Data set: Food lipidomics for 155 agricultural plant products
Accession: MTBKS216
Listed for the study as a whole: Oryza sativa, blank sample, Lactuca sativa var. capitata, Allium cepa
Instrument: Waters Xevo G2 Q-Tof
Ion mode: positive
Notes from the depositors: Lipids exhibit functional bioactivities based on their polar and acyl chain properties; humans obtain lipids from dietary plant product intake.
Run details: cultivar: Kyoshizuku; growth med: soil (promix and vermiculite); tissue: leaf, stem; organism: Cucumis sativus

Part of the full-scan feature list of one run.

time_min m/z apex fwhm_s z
10.14 872.587 7.3e2 1 -
10.14 1001.918 4.2e2 2 -
10.14 450.361 3.9e2 5 -
10.15 756.542 6.1e2 3 -
10.15 392.284 5.5e2 6 -
10.15 149.932 1.3e3 10 -
10.15 693.440 5.5e2 4 -
10.15 714.521 4.1e2 2 1
10.16 128.102 5.1e2 2 -
10.16 758.578 3.5e2 2 -
10.16 190.958 1.1e3 17 -
10.16 894.532 5.5e2 2 -
10.17 149.025 6.0e2 2 -
10.17 910.842 4.6e2 8 1
10.17 147.938 4.2e2 2 -
10.17 907.504 3.5e2 5 -
10.17 927.872 4.0e2 3 -
10.17 575.492 4.1e2 3 -
10.17 125.111 3.9e2 3 -
10.17 691.507 3.6e2 2 -
10.18 170.124 6.5e2 2 -
10.18 427.376 4.5e2 2 -
10.18 912.873 4.8e2 3 -
10.19 536.440 9.5e2 3 -
10.19 926.882 8.1e2 4 -
10.19 710.472 7.1e2 2 -
10.19 142.123 6.1e2 5 -
10.19 925.861 5.8e2 5 -
10.19 977.908 5.7e2 1 -
10.19 279.163 4.3e2 2 -
10.19 128.108 1.1e3 19 -
10.19 392.290 8.2e2 4 -
10.19 925.876 5.6e2 2 -
10.19 129.103 5.5e2 10 -
10.19 118.087 4.6e2 2 -
10.19 1067.777 4.5e2 2 -
10.20 207.158 4.8e2 3 -
10.20 171.141 3.8e2 4 -
10.20 1050.939 7.5e2 1 -
10.20 713.486 7.4e2 4 -
10.20 715.498 4.4e2 5 -
10.21 149.023 9.1e2 2 -
10.21 137.108 5.2e2 3 -
10.21 909.850 4.4e2 2 -
10.21 158.158 3.5e2 5 -
10.21 978.902 8.2e2 2 -
10.21 139.124 5.1e2 3 -
10.21 251.186 3.8e2 3 -
10.21 950.903 3.5e2 3 -
10.21 920.877 3.4e2 3 -
10.21 1089.928 5.7e2 2 -
10.21 301.222 4.4e2 6 -
10.21 151.122 4.2e2 3 -
10.22 908.847 7.2e2 2 -
10.22 147.932 1.3e3 14 -
10.22 927.867 6.5e2 4 -
10.22 714.502 6.2e2 1 -
10.22 848.815 5.7e2 2 -
10.22 711.475 5.0e2 2 -
10.22 1093.973 3.4e2 5 -
10.23 909.889 6.4e2 2 -
10.23 1065.760 6.3e2 5 -
10.23 427.383 5.4e2 4 -
10.23 873.590 5.2e2 2 -
10.23 1017.912 1.5e3 6 -
10.23 893.546 8.6e2 5 -
10.23 1066.756 7.4e2 4 -
10.23 689.495 6.6e2 4 -
10.23 878.866 4.5e2 2 -
10.24 908.865 9.8e2 3 1
10.24 757.557 4.4e2 3 -
10.24 888.834 3.7e2 3 -
10.24 716.516 3.6e2 2 -
10.24 885.847 1.2e3 1 -
10.24 1004.923 1.1e3 3 1
10.24 894.544 1.1e3 1 -
10.24 837.831 9.9e2 2 1
10.24 279.161 3.8e2 3 -
10.25 1090.942 8.6e2 4 -
10.25 837.809 7.3e2 4 -
10.25 872.569 7.3e2 3 -
10.25 1068.752 5.6e2 2 -
10.25 893.521 7.4e2 2 -
10.26 836.831 1.3e3 4 -
10.26 156.139 5.2e2 5 -
10.26 913.852 3.7e2 3 -
10.27 836.815 1.3e3 4 -
10.27 887.836 9.8e2 8 -
10.27 1020.925 5.2e2 4 -
10.27 1091.958 4.9e2 6 -
10.27 1089.934 4.1e2 3 -
10.27 139.119 4.0e2 3 -
10.27 1019.940 1.6e3 3 1
10.27 1092.962 6.7e2 5 -
10.27 151.124 6.6e2 14 -
10.28 1067.756 1.2e3 5 -
10.28 688.488 1.2e3 5 -
10.28 1004.907 9.1e2 4 -
10.28 711.446 4.0e2 2 -
10.28 894.533 3.7e2 2 -
10.28 199.164 3.4e2 4 -
10.28 158.155 3.4e2 4 -
10.28 171.141 7.6e2 3 -
10.28 979.914 7.2e2 2 -
10.28 716.499 3.5e2 3 -
10.29 1050.904 1.4e3 4 -
10.29 710.477 6.8e2 5 -
10.29 695.461 4.6e2 5 -
10.29 139.127 3.4e2 3 -
10.29 536.438 1.2e3 4 -
10.29 1089.906 5.0e2 2 -
10.29 758.575 4.3e2 2 -
10.29 450.338 3.9e2 2 -
10.30 1019.921 1.1e3 2 -
10.30 183.149 1.0e3 6 -
10.30 778.526 7.3e2 2 -
10.30 710.464 5.5e2 3 -
10.30 894.549 4.0e2 2 -
10.30 338.346 3.7e2 2 -
10.30 170.127 1.4e3 2 -
10.31 170.131 1.5e3 27 1
10.31 1017.882 5.7e2 2 -
10.31 872.592 7.2e2 3 -
10.31 714.501 6.0e2 5 -
10.31 199.173 4.2e2 2 -
10.32 171.151 5.3e2 2 -
10.32 114.094 4.8e2 3 -
10.32 151.120 3.8e2 3 -
10.32 696.461 3.6e2 1 -
10.33 690.504 1.2e3 11 -
10.33 427.377 7.9e2 4 -
10.33 893.530 7.1e2 3 -
10.33 156.140 5.0e2 2 -
10.33 139.123 4.6e2 2 -
10.33 892.552 3.8e2 4 -
10.33 536.437 1.0e3 3 -
10.33 155.119 5.5e2 2 -
10.34 872.579 6.8e2 2 -
10.34 142.121 3.8e2 2 -
10.34 111.093 6.1e2 2 -
10.35 279.156 4.3e2 4 -
10.35 934.885 3.4e2 7 -
10.35 1049.900 7.5e2 1 -
10.35 714.516 5.2e2 5 -
10.35 923.876 4.5e2 2 -
10.36 149.024 8.7e2 8 -
10.36 693.454 7.0e2 2 -
10.36 712.490 8.5e2 5 -
10.36 279.164 7.2e2 3 -
10.37 392.290 4.9e2 4 -
10.37 188.959 9.9e2 8 -
10.37 872.565 7.1e2 4 -
10.37 756.546 5.3e2 4 -
10.37 671.458 3.9e2 5 -
10.38 190.956 8.8e2 4 -
10.38 167.035 3.6e2 8 -
10.38 155.117 6.2e2 7 -
10.38 893.539 5.5e2 4 -
10.39 871.579 1.2e3 5 -
10.39 936.895 4.0e2 2 -
10.39 1048.903 3.9e2 3 -
10.40 142.124 4.3e2 4 -
10.41 938.866 7.0e2 2 -
10.41 171.152 5.1e2 2 -
10.41 894.548 5.3e2 4 -
10.41 716.514 4.8e2 3 -
10.41 170.154 3.9e2 2 -
10.41 301.221 3.4e2 3 -
10.41 188.955 8.9e2 3 -
10.41 960.918 5.2e2 2 1
10.41 301.215 4.8e2 7 -
10.41 894.524 4.6e2 2 -
10.41 689.495 4.4e2 2 -
10.41 694.451 4.4e2 3 -
10.41 227.204 3.8e2 1 -
10.42 756.559 4.9e2 3 -
10.42 898.823 3.6e2 3 -
10.42 207.162 4.5e2 2 -
10.43 391.286 1.7e3 8 -
10.43 927.893 1.4e3 2 -
10.43 893.548 9.2e2 2 -
10.43 139.125 5.7e2 5 -
10.43 960.902 3.9e2 2 -
10.44 714.513 6.2e2 4 -
10.44 156.139 5.1e2 3 -
10.44 158.156 3.5e2 2 -
10.44 190.958 8.5e2 2 -
10.44 536.435 8.2e2 8 -
10.44 968.913 7.8e2 2 1
10.44 898.854 5.6e2 2 -
10.45 967.891 7.8e2 4 -
10.45 125.108 7.3e2 6 -
10.45 695.471 4.5e2 2 -
10.45 922.878 4.4e2 7 -
10.45 714.480 4.2e2 5 -
10.45 965.919 3.6e2 1 -
10.45 940.880 3.6e2 2 -
10.45 712.485 8.5e2 1 -
10.45 392.284 6.4e2 11 -
10.45 171.142 4.5e2 1 -
